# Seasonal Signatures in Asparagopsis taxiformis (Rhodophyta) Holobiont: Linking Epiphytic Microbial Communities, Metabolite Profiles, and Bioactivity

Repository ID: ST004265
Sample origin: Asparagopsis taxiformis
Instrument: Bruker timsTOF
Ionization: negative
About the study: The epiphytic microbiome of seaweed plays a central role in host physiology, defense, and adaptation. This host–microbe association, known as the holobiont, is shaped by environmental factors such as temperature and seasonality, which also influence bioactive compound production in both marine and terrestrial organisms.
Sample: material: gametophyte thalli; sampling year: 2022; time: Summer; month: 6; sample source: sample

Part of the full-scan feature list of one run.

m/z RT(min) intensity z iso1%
469.2355 8.13 1.7e3 - -
582.6046 8.15 2.1e3 - -
431.6893 8.17 2.8e3 - -
584.6032 8.17 2.5e3 - -
620.5018 8.20 5.0e3 - -
628.4945 8.20 4.6e3 - -
134.9732 8.22 1.7e3 - -
307.2286 8.24 4.9e3 - -
784.9464 8.24 3.3e3 - -
748.9699 8.24 2.9e3 - -
323.8855 8.24 2.8e3 - -
603.0481 8.26 2.2e3 - -
311.2594 8.26 1.9e3 - -
526.7728 8.29 6.3e3 - -
524.7738 8.29 4.2e3 - -
528.7709 8.29 3.7e3 - -
429.2473 8.31 3.1e3 - -
464.6664 8.31 2.0e3 - -
221.1547 8.31 1.6e3 - -
443.1419 8.35 2.0e3 - -
498.6514 8.35 1.7e3 - -
271.2279 8.35 1.4e3 - -
639.0248 8.38 3.0e3 - -
164.9193 8.38 1.7e3 - -
325.2749 8.38 1.5e3 - -
796.9480 8.38 1.4e3 - -
345.2831 8.40 1.4e3 - -
166.9171 8.40 1.4e3 - -
379.2755 8.42 6.8e3 - -
184.8637 8.42 3.4e3 - -
210.8873 8.42 2.9e3 - -
341.2701 8.42 2.1e3 - -
595.0195 8.42 1.9e3 - -
652.9662 8.42 1.8e3 - -
773.5810 8.44 3.1e3 - -
771.5834 8.44 2.5e3 - -
609.0136 8.44 2.3e3 - -
775.5796 8.44 2.2e3 - -
504.6581 8.44 2.1e3 - -
824.3263 8.44 1.8e3 - -
502.6608 8.44 1.7e3 - -
433.6866 8.46 6.8e3 - -
429.6906 8.46 6.3e3 - -
511.3278 8.46 1.7e3 - -
824.8660 8.46 1.5e3 - -
826.8646 8.46 1.4e3 - -
862.8402 8.46 1.4e3 - -
872.8516 8.49 4.2e3 - -
252.7516 8.49 1.4e3 - -
242.8299 8.49 1.3e3 - -
800.8976 8.51 3.0e3 - -
288.7791 8.51 2.6e3 - -
802.8958 8.51 2.1e3 - -
372.6727 8.51 1.6e3 - -
228.8508 8.53 5.9e3 - -
302.2210 8.53 5.4e3 - -
403.2888 8.53 1.3e3 - -
700.9664 8.53 1.1e3 - -
232.8469 8.56 5.8e3 - -
525.3432 8.56 3.9e3 - -
908.8286 8.56 3.1e3 - -
290.8164 8.58 3.6e3 - -
292.8142 8.58 3.6e3 - -
233.1548 8.58 2.6e3 - -
698.9685 8.58 1.4e3 - -
199.1706 8.58 1.1e3 - -
616.5656 8.61 7.1e3 - -
620.5614 8.61 5.2e3 - -
614.5680 8.61 3.2e3 - -
686.9883 8.61 2.6e3 - -
642.0429 8.61 2.5e3 - -
651.0696 8.61 2.3e3 - -
684.9896 8.61 2.1e3 - -
696.4745 8.61 1.9e3 - -
760.4318 8.61 1.7e3 - -
742.4224 8.63 7.4e3 - -
638.8249 8.63 5.5e3 - -
738.4265 8.63 5.5e3 - -
373.0672 8.63 5.0e3 - -
744.4214 8.63 4.4e3 - -
636.8260 8.63 3.9e3 - -
582.5886 8.63 3.4e3 - -
508.7254 8.63 2.8e3 - -
656.5196 8.63 2.7e3 - -
580.5898 8.63 2.7e3 - -
472.9797 8.63 2.0e3 - -
511.5974 8.66 3.6e3 - -
640.8226 8.68 4.1e3 - -
674.8001 8.68 1.5e3 - -
361.2754 8.70 2.3e3 - -
365.2187 8.70 2.3e3 - -
219.1394 8.70 2.1e3 - -
465.2245 8.70 1.8e3 - -
378.8930 8.70 1.1e3 - -
382.8863 8.73 2.3e3 - -
254.2493 8.73 1.6e3 - -
380.8891 8.75 2.5e3 - -
127.0014 8.75 1.3e3 - -
605.0638 8.78 5.3e3 - -
481.3319 8.78 3.5e3 - -
643.0378 8.78 3.5e3 - -
522.3829 8.78 2.2e3 - -
403.2880 8.78 1.0e3 - -
319.2280 8.80 5.5e3 - -
341.2699 8.80 3.6e3 - -
331.2874 8.80 2.6e3 - -
428.3382 8.83 5.2e3 - -
350.3065 8.83 4.0e3 - -
659.2811 8.83 3.4e3 - -
368.3178 8.83 1.9e3 - -
488.2572 8.83 1.6e3 - -
208.9457 8.83 1.2e3 - -
370.9647 8.86 5.1e3 - -
374.9613 8.86 4.7e3 - -
566.8031 8.86 2.1e3 - -
242.7904 8.91 2.0e3 - -
688.3158 8.91 1.8e3 - -
464.6670 8.91 1.6e3 - -
240.7925 8.91 1.5e3 - -
297.2437 8.91 1.1e3 - -
255.8139 8.94 7.3e3 - -
394.9049 8.94 7.2e3 - -
255.9353 8.94 7.1e3 - -
255.7327 8.94 7.0e3 - -
396.9019 8.94 6.7e3 - -
255.8740 8.94 6.5e3 - -
256.1671 8.94 6.2e3 - -
256.0169 8.94 5.8e3 - -
255.8954 8.94 5.7e3 - -
256.1869 8.94 5.5e3 - -
764.9205 8.94 5.5e3 1 28
256.0041 8.94 5.4e3 - -
256.8460 8.94 5.1e3 - -
896.5429 8.94 5.0e3 - -
621.4043 8.94 4.8e3 1 42
398.8991 8.94 4.6e3 - -
293.2488 8.94 4.6e3 - -
238.9123 8.94 4.1e3 - -
273.2439 8.94 4.1e3 - -
439.1719 8.94 4.0e3 - -
416.8477 8.94 3.8e3 - -
392.9077 8.94 3.3e3 - -
414.8504 8.94 3.1e3 - -
774.9494 8.94 2.8e3 - -
665.5085 8.94 2.2e3 - -
856.8575 8.94 2.2e3 - -
418.8448 8.94 2.2e3 - -
808.8703 8.94 1.8e3 - -
353.2153 8.94 1.7e3 - -
640.3023 8.94 1.6e3 - -
788.9640 8.94 1.6e3 - -
400.8954 8.94 1.4e3 - -
313.1919 8.97 7.2e3 - -
255.5911 8.97 6.4e3 - -
345.0726 8.97 6.3e3 - -
355.2127 8.97 4.2e3 - -
373.2028 8.97 3.2e3 - -
897.8128 8.97 3.0e3 1 69
434.8574 8.97 2.8e3 - -
413.0157 8.97 2.5e3 - -
411.1698 8.97 2.2e3 - -
525.2118 8.97 2.0e3 - -
448.2433 8.97 1.5e3 - -
432.8601 9.00 6.1e3 - -
467.2319 9.00 4.4e3 1 39
426.8689 9.00 4.0e3 - -
711.4230 9.00 2.8e3 - -
355.3220 9.00 2.0e3 - -
688.3158 9.00 1.8e3 - -
408.9202 9.00 1.4e3 - -
172.9580 9.02 1.7e3 - -
702.3302 9.02 1.4e3 - -
371.0653 9.05 2.5e3 - -
562.9261 9.08 4.7e3 - -
564.9246 9.08 4.3e3 - -
425.1856 9.08 2.0e3 - -
154.9476 9.08 1.6e3 - -
331.2647 9.11 6.0e3 - -
462.8273 9.11 3.1e3 - -
487.1921 9.11 2.6e3 - -
411.2583 9.11 2.4e3 - -
682.9745 9.11 1.9e3 - -
720.9495 9.11 1.6e3 - -
568.8195 9.14 6.1e3 - -
422.9361 9.14 5.4e3 - -
464.8242 9.14 3.9e3 - -
755.6410 9.14 3.7e3 - -
689.5223 9.14 3.4e3 - -
495.3690 9.14 3.4e3 - -
466.8214 9.14 3.3e3 - -
420.9392 9.14 2.6e3 - -
587.4521 9.14 2.2e3 - -
468.8184 9.14 1.5e3 - -
331.0571 9.17 6.7e3 - -
349.2369 9.17 4.4e3 - -
339.2069 9.17 3.7e3 - -
363.2523 9.17 2.5e3 - -
444.8789 9.17 2.3e3 - -
442.8814 9.17 2.3e3 - -
470.9389 9.17 1.5e3 - -
